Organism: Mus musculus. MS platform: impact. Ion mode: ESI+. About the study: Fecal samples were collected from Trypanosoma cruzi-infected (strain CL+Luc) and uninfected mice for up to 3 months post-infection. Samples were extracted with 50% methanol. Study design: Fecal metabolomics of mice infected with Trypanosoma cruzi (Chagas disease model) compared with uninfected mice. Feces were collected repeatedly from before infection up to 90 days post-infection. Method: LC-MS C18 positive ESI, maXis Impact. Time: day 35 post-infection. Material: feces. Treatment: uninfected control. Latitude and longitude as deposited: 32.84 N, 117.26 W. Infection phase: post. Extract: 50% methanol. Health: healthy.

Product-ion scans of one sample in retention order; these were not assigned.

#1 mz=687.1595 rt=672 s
+++ 20-100% at m/z 380.2461 389.2549 409.2682 438.2910 447.2924 467.3087 496.3320 505.3358 525.3544 621.4179 679.4603 685.4559.
++ 5-20% at m/z 117.0949 409.7704 554.3711 563.3789.

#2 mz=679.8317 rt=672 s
+++ 20-100% at m/z 117.0946 186.1281 351.2250 380.2475 389.2498 409.2686 409.7723 438.2889 438.7932 447.2926 467.3127 467.8128 496.3286 496.8305 505.3312 525.3530 563.3721 677.4554.

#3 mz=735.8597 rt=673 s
+++ 20-100% at m/z 157.1078 409.2656 419.2597 424.2766 447.2891 467.3085 496.3335 686.8058 687.1328 687.4731 687.8087 696.4587 696.9935 716.1622 716.4899 716.8288 718.7368 733.5001.

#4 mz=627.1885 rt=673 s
+++ 20-100% at m/z 157.1250 438.2923 624.4530 624.9551 625.4518.

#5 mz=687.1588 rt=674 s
+++ 20-100% at m/z 380.2492 389.2540 409.2709 438.2908 447.2917 467.3101 496.3329 505.3365 621.4211 679.4628 685.4575.
++ 5-20% at m/z 117.0948 351.2266 467.8143 525.3549 554.3723 563.3779.

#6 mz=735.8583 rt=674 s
+++ 20-100% at m/z 115.0791 233.1781 361.2248 389.2535 409.2768 424.2715 447.2899 453.2970 467.3150 482.3213 496.3293 686.8087 687.1351 687.4749 687.8109 716.4879 733.2385 733.5025.

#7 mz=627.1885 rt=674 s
+++ 20-100% at m/z 624.3823 624.4525 624.9486 625.4487.

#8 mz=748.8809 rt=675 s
+++ 20-100% at m/z 388.2420 389.2553 417.2668 438.2892 446.2881 475.3036 505.3362 533.3513 679.4642 686.7988 687.1417 687.4745 701.4895 702.1540 745.1730 745.4961 745.8384 747.2583.

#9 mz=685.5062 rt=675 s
+++ 20-100% at m/z 117.0958 175.1371 380.2489 389.2558 409.2694 409.7740 438.2907 447.2958 467.3131 467.8161 496.3345 496.8347 505.3360 525.3549 554.3770 563.3798 621.4221 679.4661.

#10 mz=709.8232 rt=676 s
+++ 20-100% at m/z 686.8071 687.1405 687.4764 687.8114.
++ 5-20% at m/z 688.1456 688.4795 706.4913 706.8243 707.4719 707.7222 707.9745 708.2238.
+ 0-5% at m/z 692.2355 692.4717 696.7108 706.1556 707.1512.

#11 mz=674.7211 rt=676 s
+++ 20-100% at m/z 117.0958 175.1371 233.1787 371.2434 380.2514 389.2525 409.2683 429.2852 438.2958 447.2944 467.3139 467.8163 496.3305 505.3460 525.3536 621.4177 671.1978 671.4498.

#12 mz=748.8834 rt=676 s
+++ 20-100% at m/z 117.0940 133.0920 157.1067 409.2645 447.2953 475.3069 504.3305 562.8727 686.8059 687.1396 701.8185 737.5036 745.1713 745.5136 745.8426 746.1806 746.5125 746.7581.

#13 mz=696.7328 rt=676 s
+++ 20-100% at m/z 117.0952 373.2386 375.2366 402.2635 409.2722 431.2871 433.2770 438.2996 460.3029 467.3136 467.8151 489.3230 496.3394 518.3513 525.3644 563.3833 693.2264 693.4670.

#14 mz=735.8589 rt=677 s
+++ 20-100% at m/z 380.2523 395.2552 409.2717 424.2798 438.2890 447.2946 453.7994 467.3159 482.3203 496.3311 511.3365 686.8075 687.1437 687.4744 732.9902 733.2459 733.4977 733.7502.

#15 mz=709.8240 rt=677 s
+++ 20-100% at m/z 686.8087 687.1439 687.4772 687.8129.
++ 5-20% at m/z 688.1458 688.4849 706.1579 706.4877 706.8271 707.1550 707.4785 707.7226 707.9774 708.2249.
+ 0-5% at m/z 687.3691 692.2256 692.4627 696.7115.

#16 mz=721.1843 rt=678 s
+++ 20-100% at m/z 389.2565 701.4837 701.8198 702.1516 702.4843 702.9768 703.2325 703.4775 707.9730 718.4796 718.7318 718.9814 719.2273 719.4739.
++ 5-20% at m/z 132.1064 402.2565 707.7162 708.2224.

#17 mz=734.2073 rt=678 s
+++ 20-100% at m/z 389.2546 424.2807 438.2908 447.2975 453.2907 467.3148 482.8178 505.3371 511.3422 569.3826 621.4260 686.8091 687.1405 687.4749 687.8104 730.8348 731.1735 731.5060.

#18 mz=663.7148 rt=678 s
+++ 20-100% at m/z 396.2476 660.1901 660.4470 660.6988 661.4600.
++ 5-20% at m/z 117.0960 151.0887 226.9561 424.7810 467.3132 497.8190 644.7164 649.6944 659.9432.

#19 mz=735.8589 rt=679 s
+++ 20-100% at m/z 389.2536 395.2576 409.2684 424.7816 447.2972 453.2988 467.3154 477.3075 482.3189 511.8443 679.4628 687.1420 687.4752 732.9911 733.2402 733.4907 733.7449 733.9943.

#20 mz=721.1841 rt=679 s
+++ 20-100% at m/z 117.0961 186.1293 389.2572 409.2682 447.2930 467.3125 701.4829 701.8147 702.1523 702.4939 703.2207 703.4841 703.9839 707.9688 718.4779 718.7369 718.9794 719.2251.

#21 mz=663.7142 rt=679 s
+++ 20-100% at m/z 226.9548 381.2399 389.2406 424.7773 438.2970 467.3091 504.3326 505.3456 562.8748 652.9282 660.1910 660.4503 660.7037 661.4289 661.4822 661.9584.

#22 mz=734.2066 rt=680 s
+++ 20-100% at m/z 157.1275 380.2463 389.2530 395.2587 409.2695 447.2968 453.8023 482.3223 511.3385 651.4300 686.8116 687.1383 687.4638 687.8144 709.4649 730.8336 731.1627 731.5059.

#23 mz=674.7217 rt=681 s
+++ 20-100% at m/z 99.0856 108.0894 117.0955 157.1255 175.1377 186.1319 313.2028 371.2443 389.2448 438.2827 467.3100 467.8109 505.3355 563.3726 564.3823 621.4080 671.0284 671.4562.

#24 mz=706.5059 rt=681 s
+++ 20-100% at m/z 686.8043 687.1373 687.4724 687.8054 702.9763 703.2277 703.4776 703.7310.
++ 5-20% at m/z 686.2164 688.1359 688.4797 692.2225 702.8167 703.9783 704.2313.
+ 0-5% at m/z 496.3302 563.3740 621.4200.

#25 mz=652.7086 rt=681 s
+++ 20-100% at m/z 504.3279 649.1906 649.4326 649.6911 650.4238.
++ 5-20% at m/z 446.7878 650.0972 650.1916.

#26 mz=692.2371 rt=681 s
+++ 20-100% at m/z 674.4456 674.7009 674.9588 675.2031 688.4730 688.7261 688.8094.
++ 5-20% at m/z 226.9557 233.1763 373.2400 525.3522 605.3901 688.1328 688.9824 689.1684 689.2241 689.4598 690.4977.

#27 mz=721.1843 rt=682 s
+++ 20-100% at m/z 117.0945 186.1265 380.2479 389.2592 402.2583 409.2668 431.2791 433.2798 460.3021 467.8142 489.3270 563.3793 621.4228 701.8177 703.2280 718.2222 718.4744 718.9810.

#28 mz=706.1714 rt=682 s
+++ 20-100% at m/z 686.8019 687.1400 687.4764 687.8110 702.4874 702.9769 703.2244 703.4780 703.7300 703.9763.
++ 5-20% at m/z 389.2554 409.2722 438.2843 467.3140 685.7020 685.9561 702.8127 704.2273.

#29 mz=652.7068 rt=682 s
+++ 20-100% at m/z 157.1235 366.2352 417.2629 458.3047 483.2933 490.3107 504.3289 512.3337 540.3537 554.3621 649.1738 649.4194 649.6744 649.9335 650.4236 650.9225.

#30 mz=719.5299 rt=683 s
+++ 20-100% at m/z 402.2626 409.2661 431.2784 431.7855 447.2912 460.3073 467.3060 489.3210 496.3310 505.3395 563.3809 607.4059 679.4619 703.2256 716.1592 716.4847 716.8197 717.9755.

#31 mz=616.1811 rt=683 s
+++ 20-100% at m/z 613.4082 614.3936.

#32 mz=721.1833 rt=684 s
+++ 20-100% at m/z 117.0961 175.1363 375.2384 380.2471 402.2587 409.2651 431.2794 431.7820 438.2899 447.2928 460.3003 467.3113 489.3221 496.3328 505.3318 621.4189 703.4794 706.1520.

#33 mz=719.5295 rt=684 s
+++ 20-100% at m/z 389.2578 402.2644 409.2687 431.2835 438.2921 447.2964 460.3049 467.3106 467.8136 489.3270 496.3303 505.3354 679.4553 700.4713 703.2283 703.4791 716.1570 716.8300.

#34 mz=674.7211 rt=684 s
+++ 20-100% at m/z 115.0789 117.0970 380.2489 409.2782 438.2914 447.2892 467.3163 496.3332 505.3322 583.4003 613.4174 655.4441 663.4233 663.9457 672.1235.

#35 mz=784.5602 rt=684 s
+++ 20-100% at m/z 117.0948 410.2598 419.2676 438.2971 438.7883 468.2973 497.3169 533.3548 687.7985 706.4854 706.8254 720.8310 721.1686 735.5001 735.8395 736.1663 736.5068.

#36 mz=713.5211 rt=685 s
+++ 20-100% at m/z 687.1403 687.4742 687.8126 710.9728 711.2242 711.4746 711.7258.
++ 5-20% at m/z 117.0949 380.2520 402.2592 409.2673 431.2805 438.2904 460.3061 467.3079 489.3200 518.3430 711.9743.

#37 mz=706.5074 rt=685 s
+++ 20-100% at m/z 117.0949 409.2687 438.2894 447.2943 467.3100 496.3312 505.3309 563.3728 679.4612 686.8033 687.1370 687.4690 692.2227 702.9719 703.2296 703.4755 703.7292 703.9731.

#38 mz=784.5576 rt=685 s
+++ 20-100% at m/z 117.0938 439.2852 475.3068 497.3276 679.4626 706.1619 706.4883 706.8050 707.1581 720.8218 721.1681 721.4828 735.5073 735.8397 736.1644 751.0000 769.5243 779.5586.

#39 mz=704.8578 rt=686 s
+++ 20-100% at m/z 409.2693 438.2906 447.2981 467.3092 496.3320 621.4150 685.7031 686.8004 701.4839 701.8153 702.1511 702.4805 702.9769 703.2263.
++ 5-20% at m/z 389.2509 505.3326 687.1454 692.2171.

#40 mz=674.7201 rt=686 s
+++ 20-100% at m/z 117.0959 380.2600 409.2677 467.3041 525.8566 671.2026 672.1407.

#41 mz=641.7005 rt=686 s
+++ 20-100% at m/z 175.1350 226.9534 352.2274 373.2366 431.2805 598.3890 638.1750 638.4270 638.6774 639.1873 639.4239.

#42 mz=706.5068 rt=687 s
+++ 20-100% at m/z 117.0951 380.2483 389.2534 409.2696 438.2883 447.2936 467.3086 496.3357 505.3352 525.3516 563.3752 621.4174 679.4635 687.1339 702.9799 703.2289 703.4750 703.7229.

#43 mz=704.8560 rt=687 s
+++ 20-100% at m/z 117.0967 380.2467 409.2681 438.2922 447.2928 467.3101 496.3275 505.3353 525.3506 563.3777 621.4200 679.4636 686.8009 701.4734 701.8159 702.1533 702.9734 703.2263.

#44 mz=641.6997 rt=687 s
+++ 20-100% at m/z 216.9269 361.2153 380.2501 410.7586 467.3147 577.3790 638.1777 638.4387 638.6817 639.4423.

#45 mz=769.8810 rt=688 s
+++ 20-100% at m/z 226.9586 417.7681 438.2906 447.2984 453.2923 467.3121 475.3082 489.3203 496.3260 505.3347 540.3668 706.1517 706.4814 706.8279 720.8245 721.1641 721.4942 721.8267.

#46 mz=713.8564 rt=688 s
+++ 20-100% at m/z 710.9725 711.2255 711.4731 711.7247.
++ 5-20% at m/z 373.2380 409.2664 431.2830 431.7827 460.3008 467.3077 489.3244 518.3475 547.3616 700.4689 711.8083 711.9785 712.1506 712.2277.

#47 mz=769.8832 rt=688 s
+++ 20-100% at m/z 226.9558 417.2705 446.7846 475.3091 504.3248 518.3355 540.3585 562.3743 706.1512 706.4852 706.8140 720.8263 721.1625 721.4948 721.8465 737.4938 750.5077 751.0121.

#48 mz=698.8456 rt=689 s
+++ 20-100% at m/z 117.0948 313.2009 380.2493 389.2537 409.2699 409.7721 438.2918 438.7938 447.2978 467.3107 467.8122 496.3292 496.8354 505.3358 525.3527 525.8572 554.3742 696.7101.

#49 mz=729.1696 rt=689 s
+++ 20-100% at m/z 706.1521 706.4860 706.8195 707.1559.
++ 5-20% at m/z 707.4880 711.4783.
+ 0-5% at m/z 707.8258 710.9681 711.2272 711.7245 725.4951 725.8338 726.1498 726.4901 726.8291 727.4837.

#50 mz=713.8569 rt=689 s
+++ 20-100% at m/z 710.9710 711.2237 711.4774 711.7281 711.9783.
++ 5-20% at m/z 373.2398 409.2650 438.2922 460.2999 467.3126 489.3255 525.3474 699.9694 700.2207 700.4685 711.8076 712.1473 712.2277.

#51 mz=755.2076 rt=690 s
+++ 20-100% at m/z 706.1473 706.4833 706.8216 735.5018 735.8359.
++ 5-20% at m/z 99.0855 389.2515 424.2755 438.2924 438.7879 447.2989 505.3402 525.3515 707.1634 707.4869 711.2231 711.4758 736.1646.

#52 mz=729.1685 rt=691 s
+++ 20-100% at m/z 706.1522 706.4855 706.8192 707.1523.
++ 5-20% at m/z 707.4863.
+ 0-5% at m/z 707.8239 710.9766 711.2160 711.4792 711.7192 725.4922 725.8387 726.1611.

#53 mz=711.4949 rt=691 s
+++ 20-100% at m/z 707.4882 707.8213 708.1578.
++ 5-20% at m/z 175.1376 402.2636 431.2816 467.3131 489.3210 505.3336 518.3489 687.1284 687.4737 692.2187 692.4655 692.7188 692.9709 707.1682 708.4856.

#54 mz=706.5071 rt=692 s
+++ 20-100% at m/z 389.2532 409.2678 438.2891 447.2925 467.3106 496.3313 505.3360 563.3738 621.4191 679.4608 703.2247 703.4763.

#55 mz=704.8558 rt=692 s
+++ 20-100% at m/z 380.2468 389.2523 409.2678 409.7706 438.2885 438.7885 447.2934 467.3110 467.8102 496.3297 505.3333 525.3502 563.3739 621.4171 679.4557 689.2055 702.9772 703.2258.

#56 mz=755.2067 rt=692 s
+++ 20-100% at m/z 117.0951 706.1487 706.4855 706.8260 707.1537.
++ 5-20% at m/z 409.2683 419.2606 447.2938 453.2933 477.3040 482.3136 496.3297 735.4972 737.4998 738.5005 739.7569 740.4922 751.7747.

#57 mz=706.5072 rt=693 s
+++ 20-100% at m/z 380.2484 389.2509 409.2694 409.7707 438.2877 438.7937 447.2944 467.3100 496.3327 496.8334 505.3336 525.3528 554.3689 563.3734 621.4185 679.4592 703.4788.

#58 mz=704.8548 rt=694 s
+++ 20-100% at m/z 186.1272 380.2481 389.2530 409.2682 438.2873 447.2942 467.3111 496.3333 496.8328 505.3372 525.3542 554.8785 621.4187 679.4601 689.2077 689.4600 702.9622 703.2284.

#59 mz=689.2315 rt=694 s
+++ 20-100% at m/z 686.8076 687.1362 687.4737.
++ 5-20% at m/z 87.0471 108.0897 117.0952 157.1234 186.1253 389.2530 447.2860 505.3392 621.4302 628.4177 670.4558 685.7023 685.9535 686.4822 686.7078.

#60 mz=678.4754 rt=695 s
+++ 20-100% at m/z 663.6931 663.9464 674.9584 675.4343 676.9686.
++ 5-20% at m/z 151.0885 391.2349 416.9343 461.2852 496.3225 497.3274 555.3596 674.7101 675.1818 675.2207 675.4778 676.4960.
